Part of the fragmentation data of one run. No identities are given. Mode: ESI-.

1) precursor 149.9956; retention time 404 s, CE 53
major, above 15% of base peak: 82.6532	83.8205	84.0334	106.0059	107.3087	149.9958

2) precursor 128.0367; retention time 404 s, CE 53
major, above 15% of base peak: 128.0371
minor, below 15%: 53.5810	63.9260	70.0859

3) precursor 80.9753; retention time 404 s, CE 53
major, above 15% of base peak: 65.4753	76.5570

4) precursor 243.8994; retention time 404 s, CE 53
major, above 15% of base peak: 61.9884
minor, below 15%: 89.9271	91.9913	137.9498	243.9011

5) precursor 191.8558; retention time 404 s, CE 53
major, above 15% of base peak: 61.9884	145.8633	163.8742
minor, below 15%: 53.0484	91.9926	119.9440

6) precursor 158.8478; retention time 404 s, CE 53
major, above 15% of base peak: 56.0397	72.9574	91.9932	124.1305	132.1764	158.8480

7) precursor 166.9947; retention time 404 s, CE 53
major, above 15% of base peak: 57.0362	67.0157	68.9959	91.9807	91.9896	130.9265	161.8904

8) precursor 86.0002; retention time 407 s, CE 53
major, above 15% of base peak: 86.0003
minor, below 15%: 51.1766	53.7964	55.1515	66.4722

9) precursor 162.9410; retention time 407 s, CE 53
major, above 15% of base peak: 61.9883
minor, below 15%: 91.9881	91.9929

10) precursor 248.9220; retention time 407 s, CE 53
major, above 15% of base peak: 61.9884	91.9912	99.9268	115.9215
minor, below 15%: 240.9297

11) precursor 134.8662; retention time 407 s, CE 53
major, above 15% of base peak: 92.0261	134.8669
minor, below 15%: 56.0398	65.0145	77.0926	91.9904	103.9341	104.0669

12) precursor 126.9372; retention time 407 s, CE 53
major, above 15% of base peak: 82.9465	91.9919
minor, below 15%: 52.9183

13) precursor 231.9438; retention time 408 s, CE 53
major, above 15% of base peak: 61.9884	99.9269
minor, below 15%: 95.0944	115.9221	146.9678	164.1660	227.8081

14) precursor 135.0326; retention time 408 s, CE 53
major, above 15% of base peak: 65.0145	91.9918	92.0260	135.0325
minor, below 15%: 56.8992

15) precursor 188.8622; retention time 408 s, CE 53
major, above 15% of base peak: 61.9883	91.9895	142.8699
minor, below 15%: 79.9186	144.1886	170.0135

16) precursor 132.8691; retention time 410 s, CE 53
major, above 15% of base peak: 68.9959	132.8693
minor, below 15%: 59.9551	71.0142	73.0330	112.9868	115.0046

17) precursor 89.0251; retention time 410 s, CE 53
major, above 15% of base peak: 89.0252
minor, below 15%: 53.7531	56.5772	57.0744	69.2554

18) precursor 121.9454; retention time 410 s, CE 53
major, above 15% of base peak: 61.9883
minor, below 15%: 52.5894	52.7657	59.0506	85.3918	91.9930	92.1609	107.7108

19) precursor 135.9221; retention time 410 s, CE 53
major, above 15% of base peak: 61.9884
minor, below 15%: 53.9438	65.0146	65.9986

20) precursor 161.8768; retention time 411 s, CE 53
major, above 15% of base peak: 50.3492	52.9122	73.5779	143.8661	161.8768

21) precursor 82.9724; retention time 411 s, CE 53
major, above 15% of base peak: 54.7745	64.5760

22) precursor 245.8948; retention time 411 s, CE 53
major, above 15% of base peak: 61.9884
minor, below 15%: 83.9800	91.9917	110.9079	126.8939	129.0595

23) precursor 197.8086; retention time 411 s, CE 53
major, above 15% of base peak: 61.9884	162.8407	173.9351	197.8098

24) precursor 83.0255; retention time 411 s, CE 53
major, above 15% of base peak: 53.8856	56.8362	60.4894	63.8619	74.5104	75.9539	83.0256

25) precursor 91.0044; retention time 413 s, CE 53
major, above 15% of base peak: 50.7156	75.1120	82.3069

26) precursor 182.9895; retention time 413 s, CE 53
major, above 15% of base peak: 68.9958	112.9871

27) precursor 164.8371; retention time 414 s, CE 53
major, above 15% of base peak: 61.9883	91.9923	164.8376
minor, below 15%: 51.0326	151.8777	153.0811

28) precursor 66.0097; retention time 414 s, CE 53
major, above 15% of base peak: 66.0098
minor, below 15%: 56.6498

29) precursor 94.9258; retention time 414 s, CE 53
major, above 15% of base peak: 79.9579	91.9896	94.9260

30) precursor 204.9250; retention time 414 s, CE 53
major, above 15% of base peak: 61.9883
minor, below 15%: 54.0914	61.4508	69.6744	72.6629	83.5888	91.9908	119.7873	132.3748	196.0174

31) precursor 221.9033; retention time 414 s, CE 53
major, above 15% of base peak: 91.9919	99.9270	118.9011	192.8897

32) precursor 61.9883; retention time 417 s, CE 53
major, above 15% of base peak: 61.9883

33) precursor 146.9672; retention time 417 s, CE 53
major, above 15% of base peak: 61.9884

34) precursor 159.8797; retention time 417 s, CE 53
major, above 15% of base peak: 54.9112	61.9884	141.8698	159.8803

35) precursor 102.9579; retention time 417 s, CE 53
major, above 15% of base peak: 59.0138	61.9883	76.9512	91.9925

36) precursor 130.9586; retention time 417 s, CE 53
major, above 15% of base peak: 61.2546	68.4731	86.9406	87.5467	91.9893	123.9991

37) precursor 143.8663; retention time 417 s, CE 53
major, above 15% of base peak: 51.7834	52.6244	53.8120	57.3847	62.7631	70.6958	91.9897	108.8299	109.8790

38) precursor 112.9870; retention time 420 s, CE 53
major, above 15% of base peak: 68.9959
minor, below 15%: 112.9869

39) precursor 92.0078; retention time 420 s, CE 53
major, above 15% of base peak: 63.9699

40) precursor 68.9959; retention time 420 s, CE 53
major, above 15% of base peak: 50.9035	51.1129	60.5605	63.4523

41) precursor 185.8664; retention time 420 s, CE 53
major, above 15% of base peak: 61.9883	139.8744	157.8848
minor, below 15%: 91.9890	97.0146

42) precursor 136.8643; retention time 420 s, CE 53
major, above 15% of base peak: 136.8640
minor, below 15%: 50.3781	58.3590	62.2497	65.9987	77.7529	91.9895	126.6395

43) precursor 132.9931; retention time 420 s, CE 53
major, above 15% of base peak: 68.9959	71.0142	115.0051
minor, below 15%: 94.9101	111.9352	118.9020

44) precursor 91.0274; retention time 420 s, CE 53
major, above 15% of base peak: 51.7859	54.3816	56.5703	69.7063	78.9616	83.0243	84.7313

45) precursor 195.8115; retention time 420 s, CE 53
major, above 15% of base peak: 61.9883	86.7078	104.4541	160.8437	166.6813

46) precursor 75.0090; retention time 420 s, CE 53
major, above 15% of base peak: 51.9826	55.1142	55.7760	60.4125	64.7408	75.0091

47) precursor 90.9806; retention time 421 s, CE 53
major, above 15% of base peak: 59.9113	72.4717	76.1420

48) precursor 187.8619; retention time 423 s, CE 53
major, above 15% of base peak: 61.9883	141.8695	159.8800
minor, below 15%: 91.9892	187.8624

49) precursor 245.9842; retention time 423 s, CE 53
major, above 15% of base peak: 61.9883
minor, below 15%: 68.9960	91.9895

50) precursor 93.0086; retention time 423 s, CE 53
major, above 15% of base peak: 64.0069	65.0148	65.9986	71.0628	93.0103

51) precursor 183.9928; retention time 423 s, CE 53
major, above 15% of base peak: 68.9958	69.9993	113.9906
minor, below 15%: 55.9182	57.9757	91.9897	112.9874	137.9061	181.1109

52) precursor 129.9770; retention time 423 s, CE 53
major, above 15% of base peak: 61.9883
minor, below 15%: 77.1105	91.9918	110.1075

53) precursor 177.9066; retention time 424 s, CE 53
major, above 15% of base peak: 61.9882	137.8612
minor, below 15%: 51.8190	62.6622	62.9054	84.1878	128.2930	147.7512

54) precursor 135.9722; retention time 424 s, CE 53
major, above 15% of base peak: 61.9884	135.9723
minor, below 15%: 85.0598	108.9212

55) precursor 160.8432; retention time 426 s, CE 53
major, above 15% of base peak: 160.8434
minor, below 15%: 59.9613	91.9914	126.9523

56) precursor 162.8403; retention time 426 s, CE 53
major, above 15% of base peak: 61.9883	162.8405
minor, below 15%: 91.9912	101.9248	107.9510	121.1440	129.9473

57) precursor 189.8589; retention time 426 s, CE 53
major, above 15% of base peak: 61.9884	143.8666	161.8771
minor, below 15%: 63.9928	155.1552	189.8590

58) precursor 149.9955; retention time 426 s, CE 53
major, above 15% of base peak: 75.9005	92.3683	93.8234	106.0060	107.7470	149.9957

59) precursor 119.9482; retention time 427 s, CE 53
major, above 15% of base peak: 61.9883
minor, below 15%: 58.6901	119.9489

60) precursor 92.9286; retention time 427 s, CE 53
major, above 15% of base peak: 64.0066	65.0146	68.9177	75.9134	92.9289

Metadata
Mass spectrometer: Thermo Q Exactive Orbitrap
Study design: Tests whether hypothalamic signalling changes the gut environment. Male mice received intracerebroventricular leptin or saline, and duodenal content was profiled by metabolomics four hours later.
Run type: blank
Dataset: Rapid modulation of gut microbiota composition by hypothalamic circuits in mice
